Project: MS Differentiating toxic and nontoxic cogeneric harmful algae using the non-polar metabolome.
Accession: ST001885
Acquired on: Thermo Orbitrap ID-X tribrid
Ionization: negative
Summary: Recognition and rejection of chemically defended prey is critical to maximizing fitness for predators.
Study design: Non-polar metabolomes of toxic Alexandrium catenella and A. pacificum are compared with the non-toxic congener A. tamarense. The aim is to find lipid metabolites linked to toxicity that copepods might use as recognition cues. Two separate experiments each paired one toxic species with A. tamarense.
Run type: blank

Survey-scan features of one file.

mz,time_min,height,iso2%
328.827,0.05,5.8e4,-
482.790,0.06,5.7e4,-
225.897,0.11,1.1e5,-
359.973,0.11,4.9e4,-
349.944,0.12,6.5e4,-
351.941,0.12,4.9e4,-
217.866,0.12,1.1e5,-
221.843,0.15,5.9e4,-
199.805,0.16,4.3e4,-
182.988,0.18,4.1e4,-
339.916,0.19,6.0e4,-
209.834,0.20,5.0e4,-
182.989,0.44,6.1e4,-
172.832,0.47,5.5e4,-
168.836,0.59,1.2e5,-
158.975,0.66,5.9e4,-
174.829,0.68,6.7e4,-
297.870,0.69,1.0e5,-
343.910,0.69,8.6e4,-
163.897,0.69,6.4e4,-
163.847,0.69,6.1e4,-
231.885,0.70,5.6e4,-
163.839,0.70,5.4e4,-
950.674,0.70,4.8e4,-
724.506,0.72,9.6e4,-
503.919,0.72,9.5e4,-
388.940,0.72,6.9e4,-
569.907,0.72,4.7e4,-
390.934,0.72,1.0e5,-
175.969,0.72,7.2e4,-
476.765,0.72,6.2e4,-
504.916,0.72,5.8e4,-
439.865,0.72,5.3e4,-
654.798,0.72,5.3e4,-
540.913,0.72,4.1e4,-
278.791,0.73,1.2e5,-
362.844,0.73,1.1e5,-
328.763,0.73,1.1e5,-
393.901,0.73,1.0e5,95
283.915,0.73,9.2e4,-
184.868,0.73,9.2e4,-
182.870,0.73,9.2e4,-
306.823,0.73,9.1e4,-
568.844,0.73,8.9e4,-
224.907,0.73,8.6e4,-
427.838,0.73,8.6e4,-
275.960,0.73,8.6e4,-
376.693,0.73,8.4e4,-
156.912,0.73,7.5e4,-
339.793,0.73,7.1e4,-
300.846,0.73,6.5e4,-
522.915,0.73,6.4e4,-
454.865,0.73,6.1e4,-
564.755,0.73,6.1e4,-
276.893,0.73,5.9e4,-
662.830,0.73,5.2e4,-
426.681,0.73,5.2e4,-
509.879,0.73,5.2e4,-
682.730,0.73,5.0e4,-
548.694,0.73,4.9e4,-
566.847,0.73,4.8e4,-
308.878,0.73,4.8e4,-
522.853,0.73,4.0e4,-
446.739,0.74,1.2e5,-
538.822,0.74,1.1e5,-
296.851,0.74,1.1e5,-
443.745,0.74,1.1e5,-
396.751,0.74,1.0e5,-
552.845,0.74,1.0e5,-
414.812,0.74,9.6e4,-
336.795,0.74,9.6e4,-
220.932,0.74,9.5e4,-
301.832,0.74,9.5e4,-
569.751,0.74,9.4e4,-
378.690,0.74,9.3e4,-
398.748,0.74,9.2e4,-
291.947,0.74,8.9e4,-
531.791,0.74,8.9e4,-
380.687,0.74,8.6e4,-
607.869,0.74,8.5e4,-
259.863,0.74,8.5e4,-
664.827,0.74,8.3e4,-
184.927,0.74,8.2e4,-
173.436,0.74,8.1e4,-
578.873,0.74,8.1e4,-
570.747,0.74,7.9e4,-
324.726,0.74,7.5e4,-
474.611,0.74,7.2e4,-
474.768,0.74,6.8e4,-
556.724,0.74,6.7e4,-
332.758,0.74,6.6e4,-
316.737,0.74,6.6e4,-
302.766,0.74,6.5e4,-
201.951,0.74,6.4e4,-
274.896,0.74,6.0e4,-
276.793,0.74,6.0e4,-
506.852,0.74,5.9e4,-
422.686,0.74,5.7e4,-
636.832,0.74,5.6e4,-
404.783,0.74,5.4e4,-
292.800,0.74,5.4e4,-
289.821,0.74,5.4e4,-
300.769,0.74,5.3e4,-
436.649,0.74,5.1e4,-
463.897,0.74,5.0e4,-
382.685,0.74,5.0e4,-
480.646,0.74,4.9e4,-
672.858,0.74,4.9e4,-
363.845,0.74,4.8e4,-
680.733,0.74,4.7e4,-
482.643,0.74,4.6e4,-
458.765,0.74,4.5e4,-
372.813,0.74,4.3e4,-
580.871,0.74,4.1e4,-
338.879,0.74,4.0e4,-
406.780,0.75,1.2e5,88
173.435,0.75,1.2e5,-
418.806,0.75,1.1e5,-
290.817,0.75,1.1e5,-
154.970,0.75,1.0e5,-
484.797,0.75,1.0e5,-
273.886,0.75,9.9e4,-
445.742,0.75,9.8e4,-
210.903,0.75,9.7e4,-
568.906,0.75,9.7e4,-
541.820,0.75,9.5e4,-
558.721,0.75,9.4e4,-
152.944,0.75,9.3e4,-
425.924,0.75,8.5e4,-
452.867,0.75,8.5e4,-
264.868,0.75,8.4e4,-
576.876,0.75,8.2e4,-
280.788,0.75,8.0e4,-
261.860,0.75,7.9e4,-
170.944,0.75,7.6e4,-
492.828,0.75,7.4e4,-
486.794,0.75,7.1e4,-
614.900,0.75,6.5e4,-
209.906,0.75,6.4e4,-
167.937,0.75,6.2e4,-
716.474,0.75,6.1e4,-
472.614,0.75,6.1e4,-
560.718,0.75,6.0e4,-
577.877,0.75,6.0e4,-
284.768,0.75,6.0e4,-
683.731,0.75,5.7e4,-
507.882,0.75,5.4e4,-
390.716,0.75,5.4e4,-
672.702,0.75,5.3e4,-
616.836,0.75,5.2e4,-
615.900,0.75,5.1e4,-
476.608,0.75,4.8e4,-
618.834,0.75,4.7e4,-
616.897,0.75,4.4e4,-
522.758,0.75,4.4e4,-
486.855,0.76,1.1e5,-
450.776,0.76,1.1e5,-
290.950,0.76,1.1e5,-
575.785,0.76,1.0e5,-
150.947,0.76,1.0e5,-
528.793,0.76,9.8e4,-
605.872,0.76,9.7e4,-
462.896,0.76,8.7e4,-
424.684,0.76,8.5e4,-
282.771,0.76,8.2e4,-
342.786,0.76,7.5e4,-
570.904,0.76,7.4e4,-
562.872,0.76,7.1e4,-
319.735,0.76,7.1e4,-
440.747,0.76,6.8e4,-
386.722,0.76,6.4e4,-
608.866,0.76,6.4e4,-
499.850,0.76,6.4e4,-
223.816,0.76,6.3e4,-
326.766,0.76,6.2e4,-
530.884,0.76,6.1e4,-
400.745,0.76,6.1e4,-
626.803,0.76,5.8e4,-
416.652,0.76,5.1e4,-
405.927,0.76,4.8e4,-
646.766,0.76,4.2e4,-
316.851,0.77,1.2e5,-
228.964,0.77,1.1e5,-
276.954,0.77,9.7e4,-
388.719,0.77,9.6e4,-
403.929,0.77,8.1e4,-
250.862,0.77,6.7e4,-
644.769,0.77,6.4e4,-
323.730,0.77,6.1e4,-
321.892,0.77,4.4e4,-
476.922,0.78,1.1e5,-
410.931,0.78,8.7e4,-
235.925,0.78,8.5e4,-
415.895,0.78,8.0e4,-
392.870,0.78,7.7e4,-
151.947,0.78,6.0e4,-
466.893,0.78,5.7e4,-
487.306,0.79,1.1e5,-
311.944,0.79,1.0e5,-
362.940,0.79,9.6e4,-
